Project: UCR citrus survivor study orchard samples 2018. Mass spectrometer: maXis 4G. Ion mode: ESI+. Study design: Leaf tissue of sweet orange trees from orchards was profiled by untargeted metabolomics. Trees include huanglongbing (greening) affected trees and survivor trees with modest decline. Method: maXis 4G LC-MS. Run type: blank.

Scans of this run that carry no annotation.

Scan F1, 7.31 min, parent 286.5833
(134.0225, 22), (161.0395, 13), (183.0755, 13),
(187.0416, 19), (211.0720, 14), (213.0531, 29),
(229.0880, 77), (239.1104, 13), (248.0612, 21),
(266.0780, 22), (267.0392, 27), (275.0775, 100),
(275.7381, 12), (276.0780, 12)

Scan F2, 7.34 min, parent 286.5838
(90.9752, 22), (106.0077, 12), (175.0384, 28),
(183.0806, 14), (213.0654, 12), (229.0861, 100),
(248.0546, 26), (257.0648, 44), (266.0715, 59),
(267.0386, 13), (272.7434, 13), (275.0778, 89),
(280.0680, 15), (284.0814, 13)

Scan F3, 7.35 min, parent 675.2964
(141.0227, 9), (164.1489, 8), (203.1832, 8),
(243.1721, 27), (295.0521, 9), (299.0149, 15),
(331.0659, 9), (345.2411, 43), (347.1183, 8),
(349.1411, 100), (350.1449, 25), (351.1534, 9),
(387.2386, 8), (645.2095, 9)

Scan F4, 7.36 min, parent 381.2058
(213.0579, 23), (229.0482, 27), (243.0587, 29),
(248.0571, 55), (257.0804, 64), (258.0885, 27),
(266.0696, 60), (270.1831, 29), (271.1000, 54),
(313.1412, 100), (314.0896, 25), (356.0499, 23),
(371.1015, 87), (379.0695, 39)

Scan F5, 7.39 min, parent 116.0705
(115.0814, 15), (115.6126, 8), (116.0705, 100),
(116.1581, 7), (116.3217, 6)

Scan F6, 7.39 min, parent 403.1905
(80.9492, 62), (125.0575, 70), (243.0728, 46),
(245.1232, 45), (253.0592, 46), (288.0830, 46),
(289.1092, 52), (334.1163, 46), (335.1263, 96),
(371.1020, 100), (379.2216, 53), (380.1125, 80),
(384.1121, 46), (400.3048, 46)

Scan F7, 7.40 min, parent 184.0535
(119.0363, 10), (124.0374, 15), (141.9545, 12),
(143.0247, 17), (152.0333, 27), (159.9649, 12),
(161.0374, 21), (162.0026, 12), (169.0520, 20),
(170.0420, 100), (173.0422, 21), (173.0625, 24),
(179.0472, 13), (182.0523, 61)

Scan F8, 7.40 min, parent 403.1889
(120.0835, 33), (152.0613, 33), (205.1864, 30),
(230.0883, 52), (243.0644, 33), (244.1390, 30),
(264.0553, 30), (269.9836, 32), (289.0988, 31),
(334.1199, 78), (345.0339, 32), (371.1048, 33),
(373.0981, 48), (403.1866, 100)

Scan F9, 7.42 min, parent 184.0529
(97.9914, 59), (98.9748, 31), (128.0587, 44),
(143.0269, 54), (144.0391, 34), (159.9681, 33),
(160.0398, 29), (161.0354, 47), (167.1412, 28),
(170.0395, 100), (177.9830, 40), (179.0456, 69),
(182.0442, 35), (184.0525, 31)

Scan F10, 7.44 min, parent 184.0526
(111.0090, 21), (113.9625, 29), (125.9596, 28),
(132.0295, 23), (134.0223, 38), (140.0117, 25),
(141.9580, 57), (143.0243, 22), (161.0367, 84),
(169.0505, 21), (170.0410, 100), (172.0224, 24),
(178.0590, 23), (182.0497, 26)

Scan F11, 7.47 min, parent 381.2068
(121.0597, 23), (140.0682, 13), (191.0677, 17),
(229.0871, 42), (257.0758, 28), (266.0750, 25),
(271.0943, 21), (276.0844, 15), (313.1500, 100),
(314.1482, 40), (315.1537, 14), (362.9946, 16),
(371.1068, 58), (379.1228, 13)

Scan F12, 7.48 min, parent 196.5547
(89.9626, 15), (124.0342, 11), (129.0671, 12),
(143.0221, 26), (152.0307, 73), (155.0879, 18),
(161.0370, 95), (170.0417, 100), (179.0468, 88),
(180.0853, 12), (182.0525, 38), (184.0492, 15),
(185.0566, 11), (193.0587, 35)

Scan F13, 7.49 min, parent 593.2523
(125.0582, 9), (163.1468, 11), (229.0844, 20),
(255.0677, 11), (265.0811, 9), (266.0833, 9),
(275.0804, 26), (285.0446, 15), (337.1092, 9),
(346.2438, 15), (349.1451, 100), (350.1481, 22),
(371.1038, 39), (476.1372, 25)

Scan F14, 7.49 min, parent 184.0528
(85.0330, 15), (97.9673, 15), (128.0598, 15),
(143.0306, 29), (144.0018, 29), (151.0401, 18),
(155.0821, 27), (159.9695, 32), (161.0375, 100),
(162.0115, 21), (169.0476, 35), (170.0411, 90),
(179.0502, 28), (182.0532, 66)

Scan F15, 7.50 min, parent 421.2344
(178.0581, 12), (185.0585, 16), (203.0426, 12),
(216.9300, 12), (260.0643, 11), (264.0732, 12),
(267.0405, 12), (270.9851, 11), (274.9818, 13),
(275.0712, 14), (318.0881, 21), (321.1459, 16),
(371.1095, 12), (421.2371, 100)

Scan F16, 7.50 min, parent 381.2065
(215.0668, 23), (229.0887, 28), (237.1053, 15),
(257.0846, 19), (266.0677, 35), (271.0984, 12),
(272.1087, 13), (275.0805, 19), (313.1447, 100),
(362.1049, 23), (371.1070, 74), (372.1084, 13),
(379.0713, 15), (379.2593, 15)

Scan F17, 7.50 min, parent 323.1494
(167.0872, 6), (210.9804, 6), (213.0566, 6),
(241.0518, 12), (271.0963, 6), (272.0695, 7),
(273.1201, 6), (276.1314, 7), (281.0812, 100),
(282.0826, 15), (297.1181, 16), (299.0887, 13),
(301.1033, 8), (323.1496, 21)

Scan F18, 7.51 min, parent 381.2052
(139.0797, 8), (185.0577, 10), (213.0535, 12),
(229.0795, 11), (241.0876, 9), (245.0813, 11),
(257.0649, 16), (266.0700, 18), (267.0741, 8),
(275.0791, 9), (313.1448, 100), (314.1512, 17),
(315.1440, 11), (371.1083, 51)

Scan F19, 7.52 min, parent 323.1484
(183.0777, 17), (211.0764, 14), (229.0510, 13),
(241.0476, 20), (259.1011, 14), (266.0953, 15),
(271.0508, 12), (271.0974, 26), (281.0812, 100),
(282.0822, 32), (290.0886, 14), (297.1183, 11),
(321.2454, 20), (323.1521, 19)

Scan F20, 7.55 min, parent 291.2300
(176.0448, 3), (187.0331, 3), (229.0865, 4),
(251.0691, 100), (252.0767, 4), (269.0809, 17),
(275.0684, 5), (279.0759, 4), (281.0337, 3),
(281.0761, 5), (291.2281, 27)

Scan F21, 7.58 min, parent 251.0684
(115.0774, 7), (121.0574, 9), (166.0843, 7),
(177.0572, 7), (187.9965, 7), (190.1343, 11),
(194.0505, 8), (195.0637, 7), (196.0712, 7),
(202.8717, 9), (211.0603, 13), (233.0494, 5),
(237.0756, 6), (251.0703, 100)

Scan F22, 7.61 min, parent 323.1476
(149.0296, 6), (177.0506, 7), (239.0740, 12),
(252.0790, 6), (255.0638, 7), (271.1003, 8),
(281.0782, 100), (282.0830, 14), (290.0814, 11),
(297.1177, 7), (299.0887, 24), (300.0858, 5),
(302.1050, 7), (321.0683, 5)

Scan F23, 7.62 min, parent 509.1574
(251.0680, 50), (252.0739, 14), (265.0848, 32),
(266.0745, 5), (267.1039, 7), (269.0822, 10),
(281.0790, 100), (282.0824, 20), (299.0914, 29),
(392.1193, 3), (401.1157, 5)

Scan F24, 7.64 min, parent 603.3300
(81.0313, 48), (123.0456, 11), (125.0579, 32),
(229.0860, 17), (243.0638, 11), (243.1708, 85),
(244.1767, 11), (266.0705, 22), (281.0806, 20),
(299.0908, 18), (345.2408, 96), (346.2398, 29),
(349.0028, 14), (349.1396, 100)

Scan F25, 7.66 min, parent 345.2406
(81.0290, 28), (101.9493, 14), (105.0690, 15),
(107.0487, 17), (125.0549, 58), (131.0012, 13),
(183.0561, 15), (203.1809, 17), (243.1706, 100),
(299.0915, 14), (306.1236, 25), (307.0952, 13),
(321.0136, 17), (345.2361, 75)

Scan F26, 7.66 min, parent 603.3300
(81.0303, 22), (125.0581, 34), (163.1467, 5),
(183.0771, 7), (243.1694, 26), (259.0955, 7),
(281.0736, 10), (345.2018, 7), (345.2397, 100),
(346.2459, 15), (349.1402, 45), (386.1052, 6),
(491.1462, 12), (491.2547, 5)

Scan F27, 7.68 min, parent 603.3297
(80.9473, 7), (81.0316, 32), (125.0574, 28),
(183.1016, 10), (243.1743, 25), (244.1723, 8),
(257.0640, 7), (275.0728, 7), (281.0769, 21),
(345.2383, 100), (346.2424, 30), (349.1410, 52),
(379.0913, 7), (386.1089, 8)

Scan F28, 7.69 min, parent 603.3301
(81.0301, 15), (125.0579, 18), (157.0897, 5),
(183.0983, 7), (243.1414, 5), (243.1722, 12),
(244.1782, 9), (281.0788, 24), (285.0448, 6),
(339.0488, 5), (345.2389, 100), (346.2442, 20),
(349.1386, 31), (486.1522, 6)

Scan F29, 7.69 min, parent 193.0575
(121.1030, 31), (126.0173, 20), (135.0455, 27),
(143.0237, 19), (145.9038, 18), (152.0309, 44),
(161.0352, 33), (169.0653, 28), (170.0414, 100),
(170.1864, 27), (179.0458, 37), (184.0724, 21),
(187.0245, 18), (193.0562, 55)

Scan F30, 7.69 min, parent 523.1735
(229.0894, 5), (265.0831, 100), (266.0857, 14),
(267.0962, 23), (268.1024, 6), (269.0826, 4),
(280.1349, 6), (281.0773, 33), (282.0854, 15),
(285.1159, 6), (299.0904, 8), (371.1066, 5),
(411.1296, 5), (521.1593, 5)

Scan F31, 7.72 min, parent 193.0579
(106.0287, 15), (126.0152, 11), (128.0608, 19),
(134.0228, 26), (152.0337, 34), (155.0910, 18),
(161.0367, 100), (167.0697, 11), (169.0307, 10),
(170.0394, 58), (170.1957, 12), (179.0455, 27),
(190.0978, 12), (193.0579, 25)

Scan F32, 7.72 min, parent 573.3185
(81.0315, 43), (125.0559, 31), (143.0689, 11),
(163.1495, 8), (243.1726, 56), (244.1741, 18),
(331.2188, 8), (343.2233, 8), (345.2410, 100),
(346.2436, 22), (349.1394, 44), (350.1431, 10),
(361.0647, 8), (379.0738, 8)

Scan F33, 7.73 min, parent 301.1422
(81.0287, 12), (156.9977, 11), (163.0449, 12),
(175.0440, 27), (201.1633, 13), (213.0615, 11),
(227.0011, 13), (229.0873, 14), (231.0988, 14),
(233.1208, 11), (243.0605, 14), (268.0749, 11),
(272.0543, 15), (301.1444, 100)

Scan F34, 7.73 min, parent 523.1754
(96.0854, 5), (147.1210, 5), (213.0584, 4),
(229.0862, 8), (233.1144, 4), (248.0527, 5),
(265.0833, 100), (266.0809, 35), (281.0793, 64),
(282.0728, 19), (372.0573, 5), (378.1099, 5),
(405.0171, 7), (406.1206, 5)

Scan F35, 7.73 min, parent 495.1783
(84.9619, 5), (128.0903, 3), (213.0498, 4),
(229.0877, 10), (251.0656, 21), (265.0845, 100),
(265.1325, 4), (266.0947, 13), (267.0990, 17),
(267.1495, 4), (315.0139, 4), (384.1158, 4),
(393.1212, 4), (476.1328, 5)

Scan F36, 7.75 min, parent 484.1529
(185.0613, 12), (189.0549, 21), (213.0527, 10),
(229.0860, 32), (243.1069, 19), (251.0701, 20),
(259.0957, 100), (260.0982, 13), (273.0791, 23),
(285.0492, 10), (369.1053, 17), (374.1110, 14),
(377.0162, 10), (379.1208, 14)

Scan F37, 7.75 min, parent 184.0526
(97.9695, 38), (111.0417, 17), (129.0699, 17),
(130.0737, 19), (152.0289, 21), (159.9426, 18),
(159.9704, 47), (161.0348, 60), (162.0084, 23),
(170.0380, 100), (175.0250, 28), (179.0469, 23),
(181.1018, 20), (182.0520, 51)

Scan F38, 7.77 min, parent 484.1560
(175.0383, 17), (189.0525, 23), (217.0502, 18),
(217.0920, 13), (229.0865, 75), (243.1120, 39),
(244.0982, 18), (259.0988, 100), (264.0701, 24),
(273.0857, 16), (283.1387, 17), (285.0449, 18),
(368.1852, 13), (369.1096, 45)

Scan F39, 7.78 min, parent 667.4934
(81.0329, 13), (123.1180, 6), (125.0572, 8),
(135.9535, 5), (147.1194, 9), (243.1698, 19),
(280.9752, 5), (309.1095, 6), (328.1574, 7),
(345.2406, 100), (346.2379, 10), (349.1406, 32),
(350.1414, 6), (402.0520, 7)

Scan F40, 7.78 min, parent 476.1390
(183.0787, 4), (213.0565, 4), (229.0844, 13),
(230.0886, 13), (245.1159, 11), (251.0693, 100),
(252.0764, 10), (266.0995, 4), (269.0755, 13),
(270.0851, 7), (286.0558, 5), (300.0163, 4),
(347.1157, 5), (371.1066, 20)

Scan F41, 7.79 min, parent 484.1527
(139.0050, 22), (189.0560, 41), (217.0497, 21),
(229.0869, 37), (243.1666, 22), (252.0712, 36),
(253.0782, 28), (257.0795, 17), (259.0990, 100),
(260.0980, 16), (273.0754, 22), (285.0428, 23),
(378.1035, 20), (383.6700, 17)

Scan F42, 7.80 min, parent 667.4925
(81.0303, 9), (125.0547, 7), (178.0110, 7),
(203.1823, 8), (229.0937, 8), (243.1727, 32),
(244.1746, 6), (246.1913, 6), (261.1815, 8),
(289.0879, 5), (325.1248, 5), (345.2427, 100),
(346.2443, 19), (349.1401, 38)

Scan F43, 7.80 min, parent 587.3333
(81.0321, 51), (81.0693, 12), (125.0591, 35),
(141.0283, 15), (203.1804, 12), (243.1759, 43),
(246.9041, 12), (265.0880, 25), (266.0695, 20),
(345.2441, 100), (346.2448, 14), (349.1390, 71),
(362.1014, 13), (371.1094, 42)

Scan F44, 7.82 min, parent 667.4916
(81.0315, 38), (125.0590, 12), (177.0429, 7),
(203.1763, 15), (243.1725, 23), (244.1713, 8),
(272.0836, 7), (289.0657, 7), (337.1234, 8),
(345.2381, 100), (346.2445, 20), (349.1421, 79),
(410.1220, 12), (552.3897, 7)

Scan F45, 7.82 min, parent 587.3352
(81.0317, 15), (125.0575, 46), (183.0971, 16),
(229.0882, 18), (243.1741, 36), (244.1778, 16),
(265.0848, 47), (267.0331, 16), (285.0420, 23),
(345.2383, 100), (346.2501, 20), (349.1375, 25),
(371.1006, 29), (409.0930, 19)

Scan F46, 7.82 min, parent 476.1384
(213.0468, 5), (229.0900, 8), (230.0883, 4),
(245.1165, 9), (251.0700, 100), (252.0745, 14),
(257.0585, 4), (266.0705, 4), (269.0799, 18),
(275.0763, 6), (363.1295, 4), (371.1016, 9),
(372.1021, 5), (380.1140, 5)

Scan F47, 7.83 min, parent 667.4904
(81.0298, 12), (125.0587, 16), (163.1472, 8),
(178.1307, 8), (183.0995, 9), (216.0629, 8),
(243.1742, 47), (261.1815, 9), (298.0960, 8),
(306.0097, 10), (345.2415, 100), (346.2444, 8),
(349.1474, 38), (407.1937, 10)

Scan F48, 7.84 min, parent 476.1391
(123.0459, 4), (213.0589, 4), (229.0885, 10),
(245.1172, 3), (251.0667, 100), (252.0728, 10),
(255.0902, 3), (257.0662, 5), (266.0698, 12),
(269.0731, 18), (270.0852, 4), (362.0952, 5),
(371.1066, 12), (473.2243, 4)

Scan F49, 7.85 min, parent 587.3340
(125.0595, 19), (163.1507, 9), (243.1724, 18),
(257.0682, 9), (261.1846, 8), (265.0846, 31),
(267.0330, 10), (267.1005, 8), (328.1618, 10),
(331.2299, 8), (345.2425, 100), (346.2445, 13),
(349.1458, 30), (371.1046, 14)

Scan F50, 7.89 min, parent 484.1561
(131.0487, 35), (207.0354, 21), (226.9564, 27),
(229.0867, 68), (236.1409, 20), (251.0666, 42),
(252.0705, 52), (259.0970, 100), (265.0850, 20),
(285.0404, 22), (300.0116, 20), (365.0602, 20),
(368.0945, 21), (378.1128, 36)

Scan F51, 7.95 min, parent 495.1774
(213.0445, 3), (243.1005, 4), (251.0685, 23),
(252.0782, 6), (257.0603, 3), (265.0845, 100),
(266.0878, 19), (267.1003, 27), (268.1037, 6),
(269.0787, 5), (384.1156, 4), (393.1107, 3)

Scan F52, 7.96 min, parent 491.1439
(175.0385, 14), (187.0397, 6), (189.0453, 7),
(229.0827, 10), (243.0996, 9), (251.0705, 15),
(257.0624, 7), (259.0942, 16), (260.1024, 8),
(265.0846, 100), (267.0942, 11), (281.0732, 9),
(385.1262, 7), (386.1110, 17)

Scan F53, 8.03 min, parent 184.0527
(126.0997, 28), (127.0978, 53), (128.0635, 28),
(134.0229, 72), (138.0453, 28), (142.0381, 51),
(143.0219, 41), (152.0321, 66), (160.0465, 39),
(165.9298, 30), (166.1610, 39), (170.0416, 100),
(178.0582, 27), (182.0495, 90)

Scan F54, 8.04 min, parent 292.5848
(176.0508, 3), (177.0464, 3), (179.1034, 4),
(186.0684, 4), (235.0890, 3), (248.0692, 3),
(250.9938, 4), (251.0702, 100), (252.0708, 10),
(269.0774, 22), (273.0810, 3), (277.0793, 5),
(281.0825, 4), (284.9080, 4)

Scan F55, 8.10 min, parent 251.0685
(98.9176, 6), (105.0326, 11), (159.1021, 8),
(163.0264, 4), (167.9978, 9), (178.0584, 12),
(178.0785, 14), (184.9599, 7), (195.0259, 8),
(195.0666, 9), (213.0436, 7), (227.0455, 6),
(251.0688, 100)

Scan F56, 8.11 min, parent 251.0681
(105.0312, 11), (132.9852, 11), (137.0555, 6),
(195.0693, 7), (205.0471, 7), (234.9874, 11),
(235.2094, 8), (249.1694, 6), (251.0701, 100)

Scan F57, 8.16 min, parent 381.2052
(133.0485, 9), (183.0839, 6), (215.0715, 10),
(229.0899, 15), (241.0655, 7), (257.0692, 19),
(271.0919, 12), (283.0938, 10), (297.0457, 7),
(303.0647, 7), (313.1428, 100), (314.1465, 8),
(371.1076, 44), (371.2745, 8)

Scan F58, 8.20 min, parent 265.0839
(80.0561, 8), (134.0609, 15), (135.0639, 6),
(159.0390, 10), (178.0501, 7), (184.9249, 7),
(195.0496, 8), (200.0593, 8), (218.0676, 7),
(225.0911, 8), (232.0591, 9), (236.9647, 8),
(242.1123, 10), (265.0860, 100)

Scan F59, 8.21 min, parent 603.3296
(81.0307, 46), (90.9790, 7), (183.1016, 7),
(243.1727, 47), (244.1780, 20), (281.0826, 10),
(345.2408, 100), (346.2455, 30), (349.1418, 86),
(350.1443, 9), (361.2339, 7), (369.1025, 8),
(386.1119, 16), (395.1109, 8)

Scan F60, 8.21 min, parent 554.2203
(163.1514, 25), (183.0852, 33), (224.0472, 29),
(255.0452, 27), (308.1033, 42), (311.1178, 31),
(311.2604, 26), (313.0485, 25), (317.0968, 25),
(338.1009, 59), (339.1019, 47), (484.1774, 25),
(485.6626, 29), (554.2162, 100)

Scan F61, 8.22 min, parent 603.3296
(81.0303, 35), (125.0572, 20), (143.0641, 11),
(243.1692, 34), (244.1776, 13), (267.0312, 11),
(281.0812, 17), (345.2412, 100), (346.2479, 28),
(349.1409, 59), (350.1508, 12), (379.1187, 8),
(386.1095, 9), (395.1219, 11)

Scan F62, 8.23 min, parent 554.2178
(186.9209, 12), (264.0786, 17), (272.3016, 13),
(280.0538, 14), (310.1075, 22), (325.2749, 13),
(332.0296, 13), (338.1004, 22), (342.9565, 12),
(345.0665, 16), (348.0372, 18), (379.0876, 15),
(491.1576, 14), (554.2195, 100)

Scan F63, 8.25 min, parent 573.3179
(81.0313, 15), (125.0586, 25), (147.1163, 7),
(183.1008, 12), (229.0893, 8), (243.1707, 44),
(244.1781, 14), (345.2411, 100), (346.2429, 23),
(349.1393, 41), (350.1480, 14), (361.0529, 15),
(379.0707, 7), (552.1143, 7)

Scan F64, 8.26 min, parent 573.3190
(81.0300, 37), (111.0423, 7), (125.0562, 19),
(183.1053, 6), (243.1703, 37), (244.1765, 8),
(262.1858, 9), (266.0260, 6), (333.0649, 9),
(343.2250, 9), (345.2392, 100), (346.2396, 15),
(349.1407, 39), (350.1459, 11)

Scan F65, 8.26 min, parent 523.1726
(141.0216, 8), (229.0870, 6), (265.0827, 100),
(266.0851, 22), (267.1003, 22), (274.0650, 5),
(281.0795, 59), (282.0807, 9), (284.1010, 5),
(286.0883, 5), (299.0958, 12), (306.1005, 6),
(366.9162, 5), (405.1393, 5)

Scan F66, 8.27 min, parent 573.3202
(81.0319, 29), (125.0569, 21), (183.0966, 6),
(184.0739, 5), (243.1738, 32), (244.1700, 10),
(249.1133, 6), (251.0651, 6), (339.0326, 6),
(345.2407, 100), (346.2411, 15), (349.0598, 6),
(349.1400, 43), (379.0740, 8)

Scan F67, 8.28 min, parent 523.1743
(159.0341, 8), (163.1552, 7), (258.0611, 8),
(265.0843, 100), (266.0873, 33), (267.0973, 15),
(280.1335, 7), (281.0795, 42), (299.0868, 8),
(336.9893, 8), (386.1067, 7), (387.1078, 9),
(405.1128, 9), (411.1384, 10)

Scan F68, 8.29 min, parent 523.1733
(149.1360, 6), (264.0936, 5), (265.0845, 100),
(266.0871, 24), (267.0649, 8), (267.0993, 26),
(281.0806, 43), (282.0814, 13), (289.1534, 5),
(293.1034, 5), (299.0933, 17), (367.1541, 5),
(397.0440, 5), (405.1233, 7)

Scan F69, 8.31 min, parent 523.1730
(193.1134, 4), (243.0966, 5), (249.1030, 5),
(264.1060, 5), (265.0838, 100), (266.0852, 26),
(267.0905, 9), (268.1057, 10), (281.0804, 23),
(283.1646, 5), (303.0044, 5), (380.1048, 5),
(405.1229, 5), (521.1646, 9)

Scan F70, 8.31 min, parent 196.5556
(124.0337, 22), (128.0630, 12), (134.0201, 41),
(143.0258, 27), (152.0291, 54), (153.0734, 18),
(161.0359, 100), (170.0410, 79), (170.2072, 11),
(172.0425, 13), (179.0462, 37), (185.0364, 18),
(191.0665, 11), (193.0576, 15)

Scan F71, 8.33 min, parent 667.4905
(80.9479, 7), (81.0315, 13), (125.0592, 22),
(139.1022, 7), (167.0423, 6), (203.1762, 6),
(233.0281, 7), (243.1711, 55), (303.0680, 7),
(317.0991, 6), (345.2413, 100), (346.2402, 17),
(349.1416, 9), (443.1407, 6)

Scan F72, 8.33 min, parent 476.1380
(229.0870, 5), (230.0924, 7), (235.1322, 5),
(243.1039, 9), (245.1144, 7), (248.0958, 4),
(251.0708, 100), (252.0679, 17), (267.0798, 4),
(269.0793, 33), (275.0857, 6), (371.1138, 8),
(372.0967, 5), (380.1109, 7)

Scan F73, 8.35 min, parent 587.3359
(95.0860, 12), (125.0546, 25), (197.0820, 19),
(243.1739, 40), (265.0855, 33), (303.0625, 12),
(327.1548, 13), (345.2383, 100), (346.2469, 24),
(346.8654, 12), (349.0594, 15), (349.1322, 62),
(374.0518, 12), (444.1595, 13)

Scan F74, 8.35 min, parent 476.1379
(161.0318, 4), (229.0838, 7), (230.0897, 4),
(245.1123, 5), (248.0569, 6), (251.0681, 100),
(252.0705, 10), (253.0210, 4), (259.0927, 4),
(266.0661, 6), (269.0747, 10), (371.1002, 15),
(380.1106, 6), (473.3442, 4)

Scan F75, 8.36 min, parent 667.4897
(81.0301, 24), (125.0597, 17), (132.9357, 10),
(159.0316, 13), (243.1728, 35), (261.1806, 25),
(343.2281, 11), (345.2422, 100), (346.2425, 16),
(347.2604, 14), (349.1436, 84), (350.1396, 15),
(375.0385, 11), (461.9838, 11)

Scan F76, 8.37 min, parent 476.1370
(229.0831, 12), (245.1136, 7), (251.0697, 100),
(252.0706, 10), (257.0645, 7), (266.0736, 5),
(269.0820, 26), (284.1798, 4), (371.1061, 25),
(380.1107, 5)

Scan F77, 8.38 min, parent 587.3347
(81.0317, 63), (125.0586, 30), (147.1248, 25),
(243.1705, 82), (265.0850, 82), (267.0819, 19),
(296.9774, 22), (327.1683, 24), (345.2403, 100),
(346.2451, 27), (349.1380, 47), (349.2763, 22),
(371.1056, 24), (476.1399, 26)

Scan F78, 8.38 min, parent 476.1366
(133.0399, 6), (139.0757, 7), (211.0627, 6),
(229.0859, 22), (251.0694, 100), (252.0710, 22),
(257.0811, 6), (266.0660, 7), (269.0772, 52),
(273.0121, 7), (286.0491, 7), (303.0544, 6),
(320.9730, 6), (371.0969, 27)

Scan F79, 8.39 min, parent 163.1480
(79.0533, 17), (81.0710, 75), (83.0880, 15),
(84.9602, 19), (95.0833, 18), (107.0844, 97),
(117.0534, 12), (117.9990, 14), (128.0597, 12),
(139.0512, 18), (150.0012, 21), (161.0360, 48),
(163.1468, 100)

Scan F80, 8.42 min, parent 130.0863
(84.0812, 20), (130.0864, 100)

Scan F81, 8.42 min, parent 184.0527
(114.9548, 22), (128.0576, 22), (139.9648, 22),
(141.9527, 22), (143.9969, 30), (152.0291, 27),
(159.9711, 53), (161.0387, 56), (165.0858, 23),
(168.0406, 20), (170.0430, 100), (173.0409, 30),
(178.0573, 21), (182.0503, 62)

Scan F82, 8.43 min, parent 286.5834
(99.0808, 19), (140.9159, 14), (144.0850, 17),
(153.0522, 12), (193.0559, 16), (201.0925, 28),
(213.0538, 14), (229.0864, 75), (242.1405, 16),
(257.0674, 30), (257.2440, 14), (266.0693, 86),
(275.0772, 100), (276.0726, 13)

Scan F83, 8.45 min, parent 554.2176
(254.0394, 9), (267.0593, 8), (278.0807, 8),
(280.0639, 12), (292.0951, 5), (296.0894, 8),
(308.0559, 8), (310.1069, 30), (311.1101, 13),
(338.1034, 50), (339.1107, 11), (340.1064, 8),
(345.0640, 6), (554.2202, 100)

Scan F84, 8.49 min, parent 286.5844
(107.9695, 14), (142.0612, 15), (152.0585, 15),
(155.0786, 14), (189.0572, 15), (229.0855, 100),
(230.0917, 15), (257.0678, 22), (266.0685, 24),
(267.2760, 20), (274.1734, 18), (275.0504, 20),
(275.0824, 53), (276.0801, 16)

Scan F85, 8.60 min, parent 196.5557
(105.0170, 10), (106.0267, 14), (134.0197, 27),
(143.0273, 37), (147.0393, 9), (152.0316, 19),
(161.0364, 81), (161.2039, 9), (168.0589, 10),
(170.0431, 100), (179.0468, 59), (182.0497, 18),
(185.0448, 12), (193.0552, 22)

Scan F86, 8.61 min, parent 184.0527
(96.0886, 19), (97.9694, 41), (117.9818, 20),
(123.0788, 17), (129.0638, 23), (141.9552, 27),
(151.0569, 20), (152.0320, 24), (161.0361, 100),
(161.9706, 30), (170.0402, 56), (173.0468, 21),
(179.0472, 43), (182.0543, 43)

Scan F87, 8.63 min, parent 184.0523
(81.0686, 62), (97.9700, 58), (127.0283, 48),
(134.0187, 46), (141.0243, 32), (142.0333, 37),
(143.0243, 30), (151.0243, 38), (152.0306, 65),
(156.0975, 32), (157.0156, 52), (161.0370, 54),
(170.0391, 76), (182.0481, 100)

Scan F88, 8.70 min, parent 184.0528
(113.9644, 25), (116.9725, 16), (127.9726, 14),
(143.9589, 21), (152.0302, 100), (153.0679, 16),
(155.0585, 16), (161.0359, 52), (161.9641, 15),
(163.0544, 15), (170.0408, 37), (178.0591, 20),
(179.0483, 53), (182.0485, 37)

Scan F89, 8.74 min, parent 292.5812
(89.0598, 6), (125.0612, 8), (157.0474, 6),
(189.0457, 6), (197.0269, 6), (211.0921, 6),
(238.0536, 6), (251.0695, 100), (252.0746, 20),
(266.0560, 6), (269.0787, 13), (273.0703, 9),
(281.0741, 19), (282.0816, 7)

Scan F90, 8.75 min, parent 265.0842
(115.9638, 10), (137.9631, 9), (140.9859, 8),
(141.0212, 9), (177.0447, 17), (187.0321, 9),
(195.0579, 15), (213.0432, 9), (218.0755, 12),
(225.0821, 12), (228.9032, 8), (240.1105, 11),
(253.0141, 8), (265.0858, 100)

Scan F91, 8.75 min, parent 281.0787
(126.9706, 10), (147.0894, 9), (181.1694, 10),
(185.0656, 11), (209.0802, 7), (216.8453, 10),
(223.2053, 9), (245.2209, 8), (248.0720, 10),
(251.1678, 8), (258.0802, 32), (263.2370, 13),
(267.0800, 10), (281.0821, 100)
